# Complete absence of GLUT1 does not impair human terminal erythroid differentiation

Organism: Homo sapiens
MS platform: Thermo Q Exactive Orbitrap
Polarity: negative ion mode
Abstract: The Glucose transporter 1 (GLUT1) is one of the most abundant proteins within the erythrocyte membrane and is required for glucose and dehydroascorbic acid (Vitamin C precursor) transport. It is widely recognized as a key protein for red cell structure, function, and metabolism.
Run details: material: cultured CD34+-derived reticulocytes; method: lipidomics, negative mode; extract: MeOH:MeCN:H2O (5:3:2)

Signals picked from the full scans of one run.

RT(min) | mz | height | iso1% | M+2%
4.78 | 274.879 | 6.5e4 | - | -
4.78 | 226.994 | 5.0e4 | - | -
4.78 | 278.871 | 3.8e4 | - | -
4.78 | 213.076 | 3.3e4 | - | -
4.78 | 354.852 | 2.0e4 | - | -
4.78 | 160.978 | 1.9e4 | - | -
4.78 | 142.943 | 1.8e4 | - | -
4.78 | 272.884 | 1.4e4 | - | -
4.78 | 161.099 | 1.3e4 | - | -
4.78 | 283.155 | 1.1e4 | - | -
4.78 | 182.950 | 1.1e4 | - | -
4.79 | 277.874 | 5.5e4 | - | -
4.79 | 482.255 | 2.4e4 | - | -
4.79 | 263.072 | 2.2e4 | - | -
4.79 | 387.956 | 1.7e4 | - | -
4.79 | 189.076 | 1.4e4 | - | -
4.79 | 303.109 | 1.3e4 | - | -
4.79 | 343.140 | 1.1e4 | - | -
4.79 | 371.172 | 9.8e3 | - | -
4.79 | 245.067 | 9.7e3 | - | -
4.79 | 817.158 | 9.2e3 | - | -
4.79 | 127.050 | 8.8e3 | - | -
4.79 | 196.901 | 1.3e5 | - | -
4.79 | 201.076 | 3.5e4 | - | -
4.79 | 247.082 | 2.3e4 | - | -
4.79 | 197.901 | 2.3e4 | - | -
4.79 | 392.257 | 1.2e4 | - | -
4.79 | 273.171 | 1.1e4 | - | -
4.79 | 285.171 | 1.0e4 | - | -
4.79 | 253.181 | 9.5e3 | - | -
4.79 | 269.176 | 9.2e3 | - | -
4.80 | 231.087 | 1.1e5 | 11 | -
4.80 | 376.226 | 9.1e4 | 21 | -
4.80 | 145.050 | 2.7e4 | - | -
4.80 | 406.273 | 2.1e4 | - | -
4.80 | 203.055 | 1.7e4 | - | -
4.80 | 275.114 | 1.3e4 | - | -
4.80 | 411.024 | 1.3e4 | - | -
4.80 | 185.045 | 1.2e4 | - | -
4.80 | 301.202 | 1.2e4 | - | -
4.80 | 254.221 | 1.1e4 | - | -
4.80 | 352.856 | 1.0e4 | - | -
4.80 | 371.208 | 9.8e3 | - | -
4.80 | 255.246 | 8.9e3 | - | -
4.81 | 380.257 | 7.5e4 | 17 | -
4.81 | 159.065 | 3.5e4 | - | -
4.81 | 131.034 | 3.0e4 | - | -
4.81 | 263.035 | 2.0e4 | - | -
4.81 | 221.061 | 1.9e4 | - | -
4.81 | 260.165 | 1.4e4 | - | -
4.81 | 261.098 | 1.4e4 | - | -
4.81 | 215.056 | 1.2e4 | - | -
4.81 | 298.047 | 9.3e3 | - | -
4.81 | 267.160 | 9.3e3 | - | -
4.81 | 221.024 | 9.9e4 | - | -
4.81 | 1087.125 | 2.2e4 | - | -
4.81 | 340.941 | 2.0e4 | - | -
4.81 | 808.514 | 1.5e4 | - | -
4.81 | 199.061 | 9.9e3 | - | -
4.81 | 166.022 | 8.5e3 | - | -
4.81 | 232.179 | 8.2e3 | - | -
4.81 | 331.995 | 8.1e3 | - | -
4.82 | 810.530 | 9.7e4 | 53 | 27
4.82 | 329.021 | 2.0e4 | - | -
4.82 | 410.987 | 2.0e4 | - | -
4.82 | 331.959 | 2.0e4 | - | -
4.82 | 217.901 | 1.8e4 | - | -
4.82 | 175.060 | 1.2e4 | - | -
4.82 | 217.071 | 1.2e4 | - | -
4.82 | 291.160 | 1.1e4 | - | -
4.83 | 179.013 | 2.8e4 | - | -
4.83 | 297.280 | 1.1e4 | - | -
4.83 | 222.840 | 1.0e4 | - | -
4.83 | 355.920 | 9.0e3 | - | -
4.83 | 255.222 | 1.7e4 | - | -
4.83 | 141.021 | 1.2e4 | - | -
4.83 | 279.160 | 1.2e4 | - | -
4.83 | 311.223 | 1.1e4 | - | -
4.83 | 129.018 | 8.0e3 | - | -
4.84 | 328.984 | 2.9e4 | - | -
4.84 | 247.017 | 1.7e4 | - | -
4.84 | 291.197 | 9.0e3 | - | -
4.84 | 816.179 | 7.5e3 | - | -
4.84 | 202.072 | 7.5e3 | - | -
4.85 | 246.981 | 3.9e4 | - | -
4.85 | 352.946 | 1.4e4 | - | -
4.85 | 248.174 | 1.1e4 | - | -
4.85 | 289.948 | 1.0e4 | - | -
4.85 | 813.546 | 8.9e3 | - | -
4.85 | 303.233 | 2.4e4 | - | -
4.85 | 283.258 | 1.3e4 | - | -
4.85 | 286.974 | 1.3e4 | - | -
4.85 | 311.296 | 8.3e3 | - | -
4.85 | 417.322 | 7.9e3 | - | -
4.86 | 270.943 | 1.1e4 | - | -
4.86 | 302.917 | 8.2e3 | - | -
4.87 | 192.911 | 8.2e3 | - | -
4.87 | 162.939 | 7.6e3 | - | -
4.87 | 237.149 | 7.1e3 | - | -
4.88 | 364.961 | 1.2e4 | - | -
